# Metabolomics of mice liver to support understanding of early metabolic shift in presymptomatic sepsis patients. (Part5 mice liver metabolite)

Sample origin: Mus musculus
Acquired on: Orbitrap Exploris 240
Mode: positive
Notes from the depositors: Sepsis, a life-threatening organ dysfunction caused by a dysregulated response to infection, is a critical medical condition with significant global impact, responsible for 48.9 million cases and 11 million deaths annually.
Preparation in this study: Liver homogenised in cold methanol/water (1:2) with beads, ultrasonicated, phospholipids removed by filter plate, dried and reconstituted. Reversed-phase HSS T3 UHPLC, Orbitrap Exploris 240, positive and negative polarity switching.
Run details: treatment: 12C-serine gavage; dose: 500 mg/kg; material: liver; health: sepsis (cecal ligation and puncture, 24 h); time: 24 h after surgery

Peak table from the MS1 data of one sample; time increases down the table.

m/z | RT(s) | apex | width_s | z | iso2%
381.298 | 461 | 2.9e5 | 5 | - | -
384.296 | 462 | 8.6e5 | 4 | - | -
163.075 | 462 | 7.5e5 | 5 | - | -
826.117 | 462 | 4.7e5 | 7 | - | -
331.248 | 462 | 3.6e5 | 7 | - | -
201.148 | 463 | 2.9e5 | 6 | - | -
322.915 | 463 | 2.6e5 | 4 | - | -
233.117 | 464 | 1.5e6 | 4 | - | -
299.062 | 464 | 1.4e6 | 3 | - | -
378.212 | 465 | 1.2e6 | 3 | - | -
495.224 | 465 | 1.1e6 | 3 | - | -
135.080 | 465 | 1.5e6 | 3 | - | -
177.055 | 465 | 9.9e5 | 3 | - | -
242.211 | 465 | 8.8e5 | 3 | - | -
227.212 | 465 | 7.4e5 | 3 | - | -
199.180 | 465 | 3.9e5 | 6 | - | -
243.195 | 466 | 1.4e6 | 3 | - | -
107.049 | 466 | 8.2e5 | 3 | - | -
109.101 | 467 | 1.2e6 | 4 | - | -
95.085 | 467 | 4.8e5 | 15 | - | -
195.138 | 468 | 3.8e5 | 4 | - | -
346.222 | 469 | 7.9e5 | 3 | - | -
191.164 | 469 | 4.9e5 | 3 | - | -
215.164 | 469 | 4.0e5 | 7 | - | -
225.043 | 470 | 1.4e6 | 3 | - | -
237.079 | 470 | 1.1e6 | 3 | - | -
264.055 | 470 | 1.0e6 | 3 | - | -
240.196 | 470 | 4.6e5 | 3 | - | -
239.059 | 470 | 4.1e5 | 3 | - | -
183.138 | 470 | 2.9e5 | 4 | - | -
170.154 | 471 | 7.9e5 | 3 | - | -
237.157 | 471 | 6.4e5 | 3 | - | -
265.104 | 471 | 1.1e6 | 3 | - | -
81.070 | 471 | 5.8e5 | 3 | - | -
308.171 | 471 | 5.8e5 | 3 | - | -
304.894 | 471 | 4.5e5 | 75 | - | -
237.147 | 471 | 3.4e5 | 7 | - | -
100.076 | 471 | 3.0e5 | 7 | - | -
185.154 | 471 | 2.6e5 | 5 | - | -
317.243 | 472 | 7.2e5 | 3 | - | -
442.338 | 472 | 6.5e5 | 5 | - | -
197.154 | 472 | 3.3e5 | 15 | - | -
102.091 | 472 | 3.2e5 | 3 | - | -
181.122 | 472 | 1.9e5 | 6 | - | -
113.060 | 473 | 6.6e5 | 5 | - | -
174.992 | 473 | 1.5e6 | 3 | - | -
534.255 | 473 | 1.1e6 | 3 | - | -
348.990 | 473 | 7.1e5 | 3 | - | -
350.987 | 473 | 6.6e5 | 3 | - | -
98.984 | 473 | 5.2e5 | 3 | - | -
254.994 | 473 | 5.1e5 | 3 | - | -
176.989 | 473 | 3.4e5 | 3 | - | -
244.206 | 474 | 3.3e5 | 3 | - | -
450.825 | 474 | 1.8e5 | 55 | - | -
189.073 | 476 | 1.5e6 | 76 | - | -
202.180 | 476 | 7.6e5 | 3 | - | -
226.951 | 476 | 2.4e5 | 58 | - | -
194.116 | 476 | 2.2e5 | 59 | - | -
269.174 | 476 | 2.1e5 | 18 | - | -
242.211 | 477 | 4.9e5 | 3 | - | -
620.292 | 477 | 7.8e5 | 3 | - | -
225.149 | 478 | 1.4e6 | 3 | - | -
396.275 | 478 | 3.5e5 | 3 | - | -
163.075 | 478 | 2.0e5 | 3 | - | -
139.148 | 479 | 1.3e6 | 3 | - | -
81.070 | 479 | 1.3e6 | 3 | - | -
309.204 | 479 | 5.9e5 | 5 | - | -
97.101 | 479 | 5.5e5 | 3 | - | -
277.179 | 479 | 3.4e5 | 4 | - | -
179.107 | 479 | 3.1e5 | 5 | - | -
177.127 | 479 | 2.7e5 | 5 | - | -
217.143 | 479 | 1.9e5 | 9 | - | -
221.153 | 479 | 1.4e5 | 4 | - | -
427.317 | 479 | 4.2e5 | 3 | - | -
187.148 | 479 | 2.9e5 | 3 | - | -
205.159 | 479 | 2.6e5 | 4 | - | -
225.196 | 481 | 1.3e6 | 3 | - | -
209.154 | 481 | 1.2e6 | 3 | - | -
376.298 | 481 | 6.1e5 | 18 | - | -
353.266 | 481 | 3.1e5 | 59 | - | -
213.149 | 481 | 2.9e5 | 14 | - | -
213.185 | 481 | 2.0e5 | 12 | - | -
301.141 | 481 | 1.6e5 | 3 | - | -
255.158 | 481 | 1.5e5 | 3 | - | -
173.078 | 481 | 1.5e5 | 7 | - | -
123.080 | 481 | 1.5e5 | 48 | - | -
83.060 | 481 | 1.3e5 | 7 | - | -
228.269 | 481 | 1.2e6 | 3 | - | -
299.062 | 481 | 3.7e5 | 9 | - | -
267.195 | 481 | 2.8e5 | 11 | - | -
307.188 | 481 | 2.7e5 | 3 | - | -
181.122 | 481 | 2.6e5 | 6 | - | -
285.206 | 481 | 2.6e5 | 6 | - | -
339.214 | 481 | 2.4e5 | 3 | - | -
500.379 | 481 | 2.2e5 | 5 | - | -
117.091 | 481 | 1.3e5 | 6 | - | -
295.190 | 482 | 5.0e5 | 3 | - | -
318.281 | 482 | 4.9e5 | 3 | - | -
490.265 | 482 | 3.5e5 | 3 | - | -
313.077 | 482 | 2.1e5 | 5 | - | -
279.232 | 482 | 2.0e5 | 3 | - | -
361.327 | 483 | 7.2e5 | 20 | - | -
198.185 | 483 | 4.1e5 | 3 | - | -
382.301 | 483 | 2.4e5 | 14 | - | -
377.301 | 483 | 2.0e5 | 16 | - | -
333.300 | 483 | 1.3e5 | 7 | - | -
369.384 | 483 | 2.5e5 | 18 | - | -
288.290 | 484 | 1.0e6 | 6 | - | -
227.201 | 484 | 7.0e5 | 3 | - | -
384.275 | 484 | 3.5e5 | 5 | - | -
133.086 | 484 | 1.5e5 | 45 | - | -
123.092 | 484 | 1.3e5 | 48 | - | -
381.298 | 485 | 1.0e6 | 12 | - | -
437.194 | 485 | 1.0e6 | 3 | - | -
119.086 | 485 | 9.3e5 | 3 | - | -
446.254 | 485 | 8.0e5 | 3 | - | -
460.270 | 485 | 5.2e5 | 3 | - | -
281.138 | 485 | 4.7e5 | 2 | - | -
359.316 | 485 | 4.6e5 | 12 | - | -
319.175 | 485 | 4.6e5 | 3 | - | -
184.170 | 485 | 3.3e5 | 5 | - | -
173.154 | 485 | 3.3e5 | 4 | - | -
271.188 | 485 | 2.8e5 | 5 | - | -
217.106 | 485 | 1.6e5 | 37 | - | -
102.128 | 485 | 1.4e5 | 48 | - | -
183.174 | 485 | 1.4e5 | 19 | - | -
169.122 | 485 | 1.3e5 | 20 | - | -
302.269 | 485 | 1.3e6 | 3 | - | -
171.138 | 485 | 5.2e5 | 22 | - | -
376.233 | 485 | 3.5e5 | 3 | - | -
223.169 | 485 | 2.8e5 | 12 | - | -
115.112 | 485 | 2.2e5 | 3 | - | -
215.164 | 485 | 1.5e5 | 3 | - | -
255.157 | 485 | 1.5e5 | 3 | - | -
616.177 | 486 | 5.3e5 | 3 | - | -
254.211 | 486 | 4.9e5 | 6 | - | -
219.138 | 486 | 4.8e5 | 4 | - | -
620.364 | 486 | 4.3e5 | 3 | - | -
230.248 | 487 | 6.9e5 | 3 | - | -
341.305 | 487 | 2.5e5 | 11 | - | -
214.253 | 487 | 4.5e5 | 4 | - | -
225.128 | 487 | 3.0e5 | 3 | - | -
193.159 | 487 | 2.4e5 | 12 | - | -
243.196 | 487 | 1.9e5 | 3 | - | -
71.086 | 487 | 1.4e5 | 9 | - | -
331.217 | 488 | 3.3e5 | 3 | - | -
283.188 | 488 | 3.3e5 | 3 | - | -
226.217 | 488 | 2.0e5 | 3 | - | -
175.148 | 488 | 2.0e5 | 3 | - | -
304.176 | 488 | 1.5e5 | 59 | - | -
136.022 | 488 | 1.3e5 | 41 | - | -
249.146 | 488 | 9.6e5 | 3 | - | -
189.112 | 488 | 7.7e5 | 3 | - | -
129.055 | 488 | 7.2e5 | 3 | - | -
706.328 | 488 | 4.7e5 | 3 | - | -
253.180 | 488 | 4.3e5 | 6 | - | -
143.070 | 488 | 3.7e5 | 3 | - | -
430.347 | 488 | 3.5e5 | 3 | - | -
111.044 | 488 | 2.6e5 | 3 | - | -
244.191 | 488 | 2.0e5 | 7 | - | -
83.060 | 488 | 1.3e5 | 40 | - | -
209.154 | 489 | 1.3e6 | 4 | 1 | -
177.127 | 489 | 3.9e5 | 4 | - | -
135.117 | 489 | 3.2e5 | 4 | - | -
153.127 | 489 | 2.9e5 | 3 | - | -
253.141 | 489 | 2.9e5 | 4 | - | -
219.174 | 489 | 2.7e5 | 8 | - | -
149.132 | 489 | 2.2e5 | 3 | - | -
278.209 | 490 | 1.1e6 | 4 | - | -
221.117 | 490 | 1.1e6 | 3 | - | -
290.269 | 490 | 1.0e6 | 3 | - | -
277.180 | 490 | 8.9e5 | 3 | - | -
310.235 | 490 | 7.4e5 | 3 | - | -
294.206 | 490 | 3.9e5 | 3 | - | -
149.060 | 490 | 2.7e5 | 3 | - | -
135.080 | 490 | 2.3e5 | 6 | - | -
239.201 | 490 | 1.8e5 | 7 | - | -
153.091 | 490 | 1.3e5 | 36 | - | -
203.080 | 490 | 1.3e5 | 9 | - | -
182.009 | 490 | 1.8e5 | 3 | - | -
267.925 | 490 | 1.6e5 | 42 | - | -
245.100 | 491 | 2.1e5 | 56 | - | -
269.211 | 491 | 1.5e5 | 17 | - | -
219.138 | 492 | 1.8e5 | 3 | - | -
85.065 | 492 | 1.3e5 | 12 | - | -
347.125 | 493 | 1.5e6 | 4 | 1 | -
311.128 | 493 | 5.1e5 | 3 | - | -
223.075 | 493 | 3.4e5 | 3 | - | -
451.353 | 493 | 2.9e5 | 3 | - | -
363.099 | 493 | 2.1e5 | 4 | - | -
447.346 | 493 | 1.5e5 | 42 | - | -
230.248 | 494 | 4.5e5 | 4 | - | -
356.186 | 494 | 4.0e5 | 3 | - | -
344.243 | 494 | 2.1e5 | 3 | - | -
217.162 | 494 | 1.9e5 | 10 | - | -
174.128 | 494 | 1.8e5 | 79 | - | -
116.107 | 494 | 1.6e5 | 78 | - | -
344.228 | 494 | 1.4e5 | 62 | - | -
237.079 | 494 | 2.5e5 | 6 | - | -
239.162 | 495 | 8.8e5 | 5 | - | -
